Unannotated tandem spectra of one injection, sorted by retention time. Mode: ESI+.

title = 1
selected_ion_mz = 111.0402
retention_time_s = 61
[79.0154, 92]
[87.0042, 100]
[88.0242, 79]
[91.0241, 50]
[97.0279, 70]
[99.0127, 56]
[99.0310, 65]
[100.0098, 17]
[100.0237, 14]
[102.0281, 58]
[106.0308, 57]
[109.0209, 64]
//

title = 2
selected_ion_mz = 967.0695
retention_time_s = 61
[229.9289, 10]
[319.9250, 15]
[341.9377, 12]
[342.0223, 15]
[411.4405, 13]
[433.9384, 12]
[443.8321, 8]
[460.9964, 12]
[553.9955, 11]
[564.9872, 11]
[584.2504, 12]
[607.9073, 15]
[653.5631, 11]
[675.9756, 8]
[676.6536, 14]
[677.9826, 16]
[712.1392, 11]
[767.1038, 18]
[790.0011, 23]
[821.3428, 13]
[851.3100, 11]
[896.9903, 13]
[922.0048, 100]
[923.0186, 38]
[923.9706, 9]
[924.0372, 10]
[934.1252, 11]
[963.9268, 13]
//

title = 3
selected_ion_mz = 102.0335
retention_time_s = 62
[79.0164, 93]
[80.9143, 10]
[80.9913, 12]
[82.0226, 20]
[82.1146, 5]
[84.9576, 7]
[88.0228, 100]
[88.0655, 6]
[89.0225, 29]
[91.0013, 17]
[91.0271, 26]
[91.8595, 6]
[91.9549, 9]
[97.0273, 51]
[100.0320, 40]
//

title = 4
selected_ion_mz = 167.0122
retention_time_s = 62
[84.9573, 69]
[95.0881, 23]
[107.0826, 16]
[114.9811, 18]
[122.9708, 19]
[125.9615, 17]
[125.9861, 100]
[126.9709, 18]
[131.0647, 24]
[134.9874, 27]
[139.8963, 16]
[143.9983, 40]
[145.0006, 22]
[148.1100, 21]
[153.0218, 25]
[157.0510, 22]
[159.0476, 20]
[162.0003, 14]
//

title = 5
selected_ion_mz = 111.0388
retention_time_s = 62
[79.0186, 37]
[87.0041, 33]
[88.0020, 26]
[88.0225, 37]
[91.0278, 23]
[91.1152, 8]
[92.0103, 10]
[97.0304, 35]
[99.0131, 100]
[100.0147, 37]
[100.0714, 18]
[101.1174, 15]
[102.0300, 25]
//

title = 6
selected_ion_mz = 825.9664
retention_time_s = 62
[175.9914, 12]
[227.9324, 9]
[256.9138, 12]
[263.9031, 13]
[268.8814, 10]
[275.8873, 13]
[299.9185, 12]
[315.8974, 15]
[319.9182, 10]
[339.9238, 9]
[419.9165, 18]
[451.9057, 11]
[451.9523, 9]
[463.0324, 14]
[465.8932, 11]
[525.8445, 12]
[539.0377, 12]
[631.0382, 10]
[644.7198, 17]
[693.9417, 20]
[695.9261, 12]
[699.5287, 10]
[706.3195, 22]
[709.9101, 11]
[714.9139, 11]
[749.9586, 19]
[822.0076, 12]
[825.9683, 100]
//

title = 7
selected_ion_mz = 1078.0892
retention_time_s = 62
[155.0274, 33]
[157.0827, 100]
[158.0903, 31]
[159.0853, 26]
[241.1467, 45]
[439.3028, 27]
[544.8475, 46]
[574.6354, 34]
[702.2421, 19]
[704.9344, 19]
[725.8534, 23]
[739.2657, 40]
[757.8492, 26]
[772.0060, 22]
[804.8514, 31]
[855.7285, 28]
[865.8766, 21]
[902.0456, 18]
[921.9811, 37]
[925.0111, 22]
[930.0600, 17]
[943.9840, 36]
[944.9796, 23]
[997.9394, 16]
[1023.0101, 15]
[1033.9175, 21]
[1039.9287, 19]
[1054.5741, 32]
//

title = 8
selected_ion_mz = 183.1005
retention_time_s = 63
[96.9701, 17]
[97.9705, 83]
[99.9679, 42]
[112.9691, 17]
[113.9611, 25]
[117.9774, 15]
[119.9571, 23]
[125.0608, 16]
[125.9839, 19]
[136.0717, 19]
[139.9850, 24]
[140.9481, 19]
[140.9977, 7]
[141.9581, 65]
[143.9592, 23]
[143.9982, 20]
[156.1420, 20]
[159.9699, 64]
[160.9684, 19]
[161.9707, 72]
[165.0900, 16]
[165.9991, 5]
[166.0965, 17]
[167.0829, 5]
[183.0991, 100]
//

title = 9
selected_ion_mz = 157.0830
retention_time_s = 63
[95.0843, 25]
[99.0448, 29]
[115.9692, 37]
[120.9378, 32]
[124.0945, 42]
[126.8812, 15]
[137.0229, 34]
[139.0766, 27]
[145.0126, 41]
[157.0841, 100]
//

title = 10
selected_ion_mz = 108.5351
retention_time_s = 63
[89.0037, 54]
[98.5126, 99]
[100.2527, 12]
[106.5396, 27]
[108.5353, 100]
//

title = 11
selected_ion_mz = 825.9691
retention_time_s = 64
[166.0222, 33]
[210.0735, 29]
[210.9253, 30]
[245.8983, 33]
[247.0043, 28]
[248.9034, 29]
[251.9268, 30]
[266.8782, 29]
[272.9203, 25]
[316.8036, 35]
[324.9494, 38]
[332.8391, 25]
[337.8941, 26]
[339.8798, 30]
[383.9055, 31]
[464.9486, 34]
[467.9157, 62]
[472.8912, 38]
[542.1565, 23]
[561.9200, 28]
[581.9482, 29]
[619.9933, 27]
[627.4737, 36]
[681.5284, 37]
[693.9721, 42]
[695.9330, 30]
[823.0259, 23]
[825.9642, 100]
//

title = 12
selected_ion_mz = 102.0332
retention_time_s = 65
[79.0013, 13]
[79.0172, 100]
[84.9596, 19]
[88.0227, 94]
[88.0787, 2]
[88.9362, 5]
[91.0237, 26]
[97.0279, 69]
[100.0311, 16]
[100.1213, 2]
//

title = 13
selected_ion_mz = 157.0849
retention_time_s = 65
[97.9900, 47]
[106.0063, 48]
[111.0399, 53]
[111.0776, 50]
[115.9672, 57]
[124.9963, 59]
[128.0182, 38]
[134.0297, 89]
[134.9436, 31]
[137.0370, 14]
[138.9822, 22]
[139.0174, 45]
[139.1137, 48]
[157.0830, 100]
//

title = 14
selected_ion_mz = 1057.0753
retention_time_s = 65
[114.1016, 48]
[135.0014, 32]
[136.0719, 49]
[252.1197, 36]
[365.1276, 33]
[392.8046, 11]
[482.3427, 32]
[482.4782, 15]
[572.9579, 14]
[625.8999, 13]
[702.6014, 11]
[719.8078, 46]
[721.5496, 31]
[732.8466, 35]
[739.4882, 28]
[789.9596, 24]
[807.9718, 14]
[838.0649, 28]
[915.7260, 17]
[922.0061, 20]
[922.3868, 48]
[944.0099, 100]
[944.0750, 30]
[944.9906, 51]
[945.9693, 19]
[1010.0098, 19]
[1015.8941, 11]
[1028.0651, 15]
//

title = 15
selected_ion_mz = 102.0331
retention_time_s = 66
[79.0170, 75]
[80.0128, 11]
[81.9848, 5]
[84.9549, 8]
[88.0223, 100]
[91.0277, 11]
[96.1078, 11]
[97.0300, 25]
[97.8896, 13]
[99.8566, 4]
[99.9262, 2]
[100.0332, 20]
//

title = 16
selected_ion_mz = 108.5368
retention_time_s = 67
[87.0061, 49]
[88.0114, 95]
[91.0279, 66]
[97.5138, 65]
[98.5131, 100]
[100.1890, 40]
[100.5100, 46]
//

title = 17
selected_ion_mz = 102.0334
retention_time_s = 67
[79.0181, 97]
[81.0128, 17]
[82.0226, 17]
[84.9586, 23]
[88.0223, 100]
[88.0580, 13]
[89.0225, 11]
[91.0240, 19]
[93.0786, 8]
[97.0287, 28]
[98.0313, 17]
[100.1093, 6]
//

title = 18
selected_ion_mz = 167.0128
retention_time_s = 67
[84.9576, 50]
[85.0897, 10]
[85.9658, 23]
[94.9814, 29]
[102.9690, 29]
[121.0648, 26]
[121.1020, 16]
[123.9970, 7]
[125.0630, 22]
[125.9842, 100]
[126.9823, 26]
[130.9622, 27]
[135.0406, 25]
[143.9926, 60]
[144.9934, 14]
[145.0605, 27]
[148.1062, 18]
[162.0079, 30]
//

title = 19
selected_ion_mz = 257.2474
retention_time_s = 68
[83.0859, 53]
[89.0581, 24]
[103.0781, 50]
[111.0481, 47]
[143.0707, 58]
[167.1524, 37]
[172.0142, 31]
[197.0393, 50]
[214.0992, 56]
[214.9095, 40]
[220.2138, 32]
[221.9479, 43]
[233.9113, 39]
[236.1446, 42]
[244.9194, 35]
[257.2468, 100]
//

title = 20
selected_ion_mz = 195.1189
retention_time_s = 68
[88.9511, 19]
[113.1320, 71]
[136.0727, 89]
[136.9321, 50]
[151.0954, 54]
[153.0563, 27]
[154.0928, 47]
[155.0299, 44]
[169.0437, 47]
[172.8139, 59]
[172.9788, 36]
[176.0231, 33]
[176.9908, 42]
[186.0233, 49]
[187.1242, 51]
[195.1152, 100]
//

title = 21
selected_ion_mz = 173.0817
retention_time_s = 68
[84.9606, 48]
[97.9880, 42]
[112.9479, 27]
[114.0899, 65]
[125.9942, 35]
[127.1100, 29]
[131.9319, 31]
[132.0040, 100]
[133.0039, 65]
[140.0376, 38]
[142.0205, 44]
[148.0166, 41]
[149.0620, 39]
[150.0088, 36]
[150.0404, 27]
[153.0366, 38]
[154.9679, 19]
[154.9878, 24]
[155.1166, 27]
[156.1097, 32]
[162.0079, 29]
[170.0959, 43]
//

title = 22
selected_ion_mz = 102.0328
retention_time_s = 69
[79.0174, 60]
[79.0490, 6]
[82.0208, 14]
[82.9010, 8]
[84.9571, 14]
[88.0226, 100]
[88.0524, 12]
[88.0692, 5]
[88.0954, 15]
[88.8798, 3]
[89.0242, 36]
[89.0563, 6]
[89.1258, 6]
[90.0167, 14]
[91.0279, 16]
[97.0304, 26]
[100.0331, 17]
//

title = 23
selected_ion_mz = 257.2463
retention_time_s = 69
[85.1044, 62]
[97.1015, 40]
[103.0680, 19]
[117.0907, 26]
[142.1012, 45]
[148.0844, 50]
[162.9719, 55]
[163.1524, 46]
[176.0469, 39]
[185.1584, 64]
[187.0290, 42]
[187.9964, 33]
[197.1511, 64]
[198.0524, 61]
[199.0952, 42]
[231.9461, 70]
[237.9924, 37]
[238.2227, 43]
[239.1267, 31]
[257.2434, 100]
//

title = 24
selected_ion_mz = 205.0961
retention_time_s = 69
[105.9325, 20]
[118.0704, 14]
[143.0851, 20]
[144.0771, 26]
[145.9200, 20]
[146.0619, 24]
[147.0593, 28]
[151.9823, 29]
[163.9286, 18]
[169.0903, 15]
[180.9820, 31]
[182.1244, 31]
[183.0117, 21]
[186.0694, 35]
[186.9501, 21]
[188.0670, 100]
[188.1002, 29]
[188.9828, 19]
[189.0622, 24]
[202.1169, 11]
//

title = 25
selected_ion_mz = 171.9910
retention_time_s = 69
[84.9595, 53]
[88.0151, 45]
[104.0076, 12]
[110.9811, 29]
[114.0874, 60]
[125.9873, 32]
[130.9941, 26]
[131.9993, 100]
[134.9458, 27]
[137.0602, 59]
[139.0385, 37]
[144.9983, 38]
[146.9966, 43]
[150.0185, 37]
[154.9622, 43]
[155.1063, 54]
//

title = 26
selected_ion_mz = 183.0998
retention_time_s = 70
[97.9691, 30]
[98.9656, 29]
[112.9607, 25]
[113.9655, 20]
[114.9599, 12]
[115.9778, 19]
[117.9803, 19]
[121.0955, 19]
[124.0923, 25]
[125.9839, 18]
[127.9763, 29]
[128.0024, 26]
[139.9788, 22]
[141.9587, 39]
[142.9542, 7]
[143.9545, 25]
[143.9935, 22]
[151.0685, 35]
[155.0671, 20]
[159.9690, 74]
[160.9782, 23]
[161.9648, 21]
[168.9662, 19]
[177.0492, 24]
[177.9852, 17]
[183.1011, 100]
//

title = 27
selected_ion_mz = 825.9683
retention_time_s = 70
[123.9416, 26]
[175.9915, 23]
[200.0033, 20]
[236.9681, 21]
[243.9456, 18]
[245.8953, 23]
[247.9249, 19]
[263.9053, 29]
[333.3332, 19]
[335.0687, 19]
[337.8943, 20]
[339.9020, 23]
[340.8934, 17]
[357.9077, 19]
[359.9059, 19]
[408.9455, 18]
[431.9508, 23]
[456.0275, 25]
[581.9341, 23]
[602.9077, 23]
[638.2229, 23]
[649.4688, 18]
[694.9371, 28]
[701.4885, 28]
[711.0403, 22]
[727.8980, 17]
[822.0060, 18]
[825.9666, 100]
//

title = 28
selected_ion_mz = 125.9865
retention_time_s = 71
[84.9594, 100]
[85.9640, 20]
[97.0643, 25]
[106.0247, 8]
[107.0889, 34]
[109.0835, 26]
[112.9797, 26]
[114.0165, 32]
[116.9723, 13]
[124.0369, 7]
//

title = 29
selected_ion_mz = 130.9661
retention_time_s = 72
[84.0447, 100]
[97.9939, 88]
[113.9655, 77]
[114.0973, 92]
//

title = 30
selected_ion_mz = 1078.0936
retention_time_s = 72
[154.1021, 23]
[157.0829, 100]
[158.0863, 23]
[158.9222, 24]
[378.8724, 18]
[479.9415, 21]
[487.6632, 18]
[667.9072, 19]
[669.7806, 26]
[677.9833, 23]
[718.8253, 27]
[764.1136, 12]
[771.9786, 18]
[773.4114, 20]
[779.8895, 26]
[791.0447, 15]
[826.2495, 27]
[844.9287, 18]
[889.1931, 11]
[919.4813, 17]
[943.9927, 12]
[945.0264, 11]
[988.7256, 20]
[997.9963, 16]
[1040.9690, 13]
[1051.9135, 15]
[1074.9004, 15]
[1074.9591, 12]
//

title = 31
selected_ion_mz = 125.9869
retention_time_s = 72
[83.0841, 37]
[84.9593, 100]
[100.9874, 23]
[102.9710, 36]
[106.0329, 7]
[108.0321, 37]
[115.0281, 40]
[115.9671, 28]
[124.0302, 36]
[124.0524, 42]
[125.9862, 65]
//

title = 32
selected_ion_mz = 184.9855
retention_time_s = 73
[99.9687, 65]
[104.9495, 37]
[113.9634, 30]
[117.9832, 71]
[120.9466, 33]
[127.9744, 29]
[128.9318, 32]
[139.0314, 34]
[139.9670, 30]
[139.9854, 40]
[140.9974, 34]
[143.9612, 95]
[144.9935, 29]
[145.9555, 30]
[151.1199, 28]
[160.9697, 32]
[161.9693, 100]
[162.0080, 59]
[162.9672, 31]
[163.9669, 29]
[164.1071, 36]
[165.9889, 36]
[167.0161, 36]
[167.0753, 33]
[170.0559, 34]
[173.0940, 37]
[179.9741, 44]
[180.0141, 32]
//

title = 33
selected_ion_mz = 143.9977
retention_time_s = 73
[84.9600, 100]
[102.9872, 39]
[116.0893, 37]
[117.9840, 29]
[121.9643, 44]
[122.0206, 35]
[123.0371, 23]
[125.0608, 37]
[125.1009, 34]
[125.9831, 61]
[126.0197, 33]
[127.0450, 38]
[128.9657, 80]
[133.0430, 50]
[144.0006, 40]
//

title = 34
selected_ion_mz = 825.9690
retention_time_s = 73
[258.9435, 25]
[301.9348, 16]
[315.8905, 55]
[320.9012, 21]
[331.0480, 16]
[335.8925, 30]
[337.8906, 18]
[356.9783, 16]
[359.8908, 17]
[435.9556, 22]
[467.9232, 27]
[469.9272, 22]
[562.9266, 23]
[563.0352, 21]
[575.5091, 27]
[577.0618, 19]
[581.9233, 23]
[582.9427, 45]
[588.9500, 31]
[637.0921, 23]
[638.0268, 20]
[693.9459, 17]
[747.0024, 21]
[768.4327, 21]
[773.2897, 31]
[780.7345, 23]
[805.9813, 28]
[825.9631, 100]
//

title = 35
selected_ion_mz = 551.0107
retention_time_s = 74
[115.9583, 23]
[133.9697, 22]
[214.9154, 31]
[221.0387, 21]
[229.9229, 19]
[292.9390, 24]
[314.0150, 17]
[319.9322, 22]
[330.9865, 17]
[337.0314, 21]
[424.9396, 22]
[471.0884, 26]
[487.7863, 21]
[501.0172, 21]
[503.2827, 18]
[509.9841, 29]
[526.0136, 27]
[526.9920, 48]
[527.9835, 100]
[528.4996, 23]
[528.9917, 28]
[531.5052, 24]
[536.9791, 21]
[537.5189, 21]
[537.9902, 22]
[538.4814, 30]
[539.5093, 20]
[545.9581, 19]
//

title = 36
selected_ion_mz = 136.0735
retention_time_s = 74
[81.0684, 12]
[97.0349, 16]
[109.0772, 8]
[120.0226, 13]
[121.0933, 15]
[125.0341, 10]
[136.0732, 100]
//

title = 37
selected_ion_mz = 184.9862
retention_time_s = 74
[99.9700, 37]
[100.9294, 33]
[101.9537, 36]
[108.0383, 28]
[115.9993, 19]
[116.9730, 33]
[117.9805, 95]
[118.9631, 23]
[118.9805, 44]
[125.9862, 36]
[127.9775, 24]
[139.9937, 44]
[140.9954, 26]
[142.9615, 28]
[142.9946, 34]
[143.9585, 33]
[143.9792, 38]
[144.9983, 35]
[145.9527, 35]
[154.0725, 39]
[160.9710, 36]
[161.9666, 100]
[163.1092, 33]
[166.9415, 23]
[167.0753, 30]
[170.0545, 25]
[181.0972, 31]
[184.9852, 22]
//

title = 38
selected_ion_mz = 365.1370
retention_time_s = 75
[131.1422, 24]
[159.0126, 4]
[183.0926, 29]
[184.8634, 9]
[189.0485, 31]
[229.1028, 23]
[239.9646, 23]
[250.0792, 29]
[277.0589, 26]
[285.1738, 28]
[291.9248, 26]
[297.2123, 24]
[299.1780, 30]
[302.0040, 7]
[311.1544, 11]
[318.9149, 26]
[319.0677, 24]
[322.2716, 28]
[322.9437, 37]
[323.0009, 22]
[337.1922, 25]
[340.3571, 19]
[342.1328, 12]
[357.2566, 45]
[359.0569, 18]
[363.2247, 22]
[365.1326, 100]
//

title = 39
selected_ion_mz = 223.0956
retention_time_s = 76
[98.0156, 77]
[115.9971, 63]
[124.0746, 92]
[125.9996, 97]
[130.9645, 34]
[133.9743, 88]
[140.0706, 69]
[141.9557, 80]
[142.9518, 60]
[142.9827, 74]
[152.9505, 66]
[158.9247, 92]
[159.9626, 58]
[160.9912, 100]
[169.0154, 18]
[182.9014, 77]
[182.9876, 94]
[183.1114, 68]
[183.9256, 60]
[198.9296, 28]
[201.1251, 92]
[202.0094, 75]
[205.0588, 94]
[213.1597, 32]
//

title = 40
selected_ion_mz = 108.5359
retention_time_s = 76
[89.1333, 29]
[98.5117, 100]
[108.5333, 51]
//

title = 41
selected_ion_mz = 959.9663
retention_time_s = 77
[168.0696, 19]
[291.1566, 8]
[405.7119, 11]
[421.1326, 17]
[433.2047, 15]
[450.1052, 16]
[454.9356, 11]
[463.0452, 20]
[463.3707, 14]
[466.8903, 10]
[529.0530, 10]
[560.9260, 14]
[585.9446, 10]
[617.4240, 21]
[677.9481, 14]
[691.4617, 15]
[705.4416, 9]
[758.3532, 15]
[765.6708, 10]
[845.9409, 8]
[902.0035, 10]
[938.1374, 9]
[941.4625, 5]
[950.4849, 19]
[951.0004, 18]
[956.8275, 9]
[957.9799, 26]
[959.9534, 100]
//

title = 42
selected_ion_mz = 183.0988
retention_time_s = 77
[97.9681, 16]
[98.9624, 21]
[99.9679, 14]
[113.9647, 17]
[115.9670, 14]
[121.0998, 16]
[123.0458, 18]
[123.9925, 18]
[125.0585, 17]
[125.9727, 16]
[126.9682, 18]
[127.9788, 17]
[140.9650, 18]
[141.9580, 47]
[143.0183, 16]
[143.9569, 17]
[146.9314, 16]
[155.0670, 18]
[156.1395, 17]
[159.9703, 68]
[160.9911, 15]
[161.9738, 18]
[162.0028, 15]
[165.0517, 18]
[170.0647, 16]
[174.0483, 15]
[177.9798, 17]
[183.0996, 100]
//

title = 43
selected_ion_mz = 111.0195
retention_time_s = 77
[79.0163, 69]
[88.0202, 83]
[90.0053, 60]
[91.0269, 82]
[99.0131, 100]
[109.0169, 61]
[109.0314, 87]
//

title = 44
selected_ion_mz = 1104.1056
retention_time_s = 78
[181.0855, 35]
[182.0624, 17]
[183.0601, 20]
[183.1007, 100]
[184.0983, 15]
[185.1096, 18]
[464.0307, 13]
[473.8913, 23]
[497.5128, 31]
[526.9037, 19]
[563.9561, 18]
[582.2747, 15]
[728.7784, 16]
[762.3703, 14]
[809.0744, 14]
[822.5576, 19]
[843.3844, 11]
[877.7641, 15]
[922.0223, 15]
[943.9885, 19]
[944.9402, 11]
[995.9535, 14]
[998.1027, 12]
[1005.9570, 17]
[1007.9984, 11]
[1043.9500, 16]
[1049.9967, 11]
[1061.1764, 12]
//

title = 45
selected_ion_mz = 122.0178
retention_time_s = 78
[79.0154, 75]
[84.9557, 58]
[88.0233, 100]
[90.0205, 30]
[91.0107, 32]
[92.0446, 42]
[92.9730, 32]
[93.0709, 34]
[97.0289, 73]
[97.9899, 82]
[102.0318, 86]
[102.9669, 65]
[109.8789, 39]
[111.0376, 69]
[122.0166, 92]
//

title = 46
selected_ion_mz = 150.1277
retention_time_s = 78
[84.9607, 2]
[88.0150, 2]
[90.9784, 2]
[92.9480, 2]
[104.0076, 1]
[108.9898, 3]
[114.0355, 3]
[115.9799, 3]
[119.0173, 4]
[124.0146, 1]
[128.0220, 3]
[130.9621, 3]
[132.0041, 9]
[134.0963, 2]
[135.1053, 2]
[138.0475, 3]
[139.0384, 3]
[140.0422, 3]
[146.0353, 1]
[150.1276, 100]
//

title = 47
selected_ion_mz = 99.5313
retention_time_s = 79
[79.0136, 73]
[84.0428, 82]
[88.0094, 67]
[88.0225, 61]
[97.0250, 18]
[98.0070, 100]
//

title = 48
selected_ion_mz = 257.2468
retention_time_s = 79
[96.9603, 61]
[97.1014, 82]
[103.0699, 76]
[122.0610, 66]
[129.9869, 49]
[131.1079, 82]
[131.1763, 90]
[133.0819, 36]
[139.1088, 100]
[145.1204, 87]
[184.9471, 97]
[196.1268, 72]
[197.1174, 42]
[202.9977, 75]
[203.1168, 61]
[210.0388, 52]
[210.9801, 78]
[214.9153, 73]
[222.2266, 90]
[231.1284, 49]
[233.0567, 73]
[234.0177, 75]
[234.0634, 90]
[235.0876, 60]
[241.0724, 97]
[250.8727, 69]
[250.9358, 67]
[253.1665, 91]
//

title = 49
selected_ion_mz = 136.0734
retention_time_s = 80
[105.0352, 30]
[106.9880, 19]
[121.0254, 18]
[126.0465, 32]
[129.0199, 30]
[136.0715, 100]
//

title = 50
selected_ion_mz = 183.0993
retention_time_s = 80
[84.9596, 25]
[97.9710, 44]
[98.0570, 12]
[116.9874, 25]
[117.9818, 25]
[123.0790, 24]
[126.9710, 22]
[128.9385, 30]
[134.9274, 19]
[139.0408, 16]
[140.9624, 13]
[141.9603, 66]
[143.9591, 69]
[143.9947, 21]
[154.0231, 21]
[159.0518, 22]
[159.9681, 40]
[161.9721, 33]
[165.0876, 22]
[167.0135, 23]
[183.0986, 100]
//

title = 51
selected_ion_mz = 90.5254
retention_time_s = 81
[79.0144, 22]
[79.0277, 35]
[79.0561, 4]
[87.8713, 10]
[88.0228, 100]
//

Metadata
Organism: Homo sapiens
Acquired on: maXis
Study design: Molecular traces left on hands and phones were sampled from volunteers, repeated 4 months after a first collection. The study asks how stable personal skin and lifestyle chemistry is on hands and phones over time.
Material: phone surface swab
Extract: ethanol-water (1:1)
Method: maXis Impact, ESI positive
Time: 4 months after first collection (Time2)
Data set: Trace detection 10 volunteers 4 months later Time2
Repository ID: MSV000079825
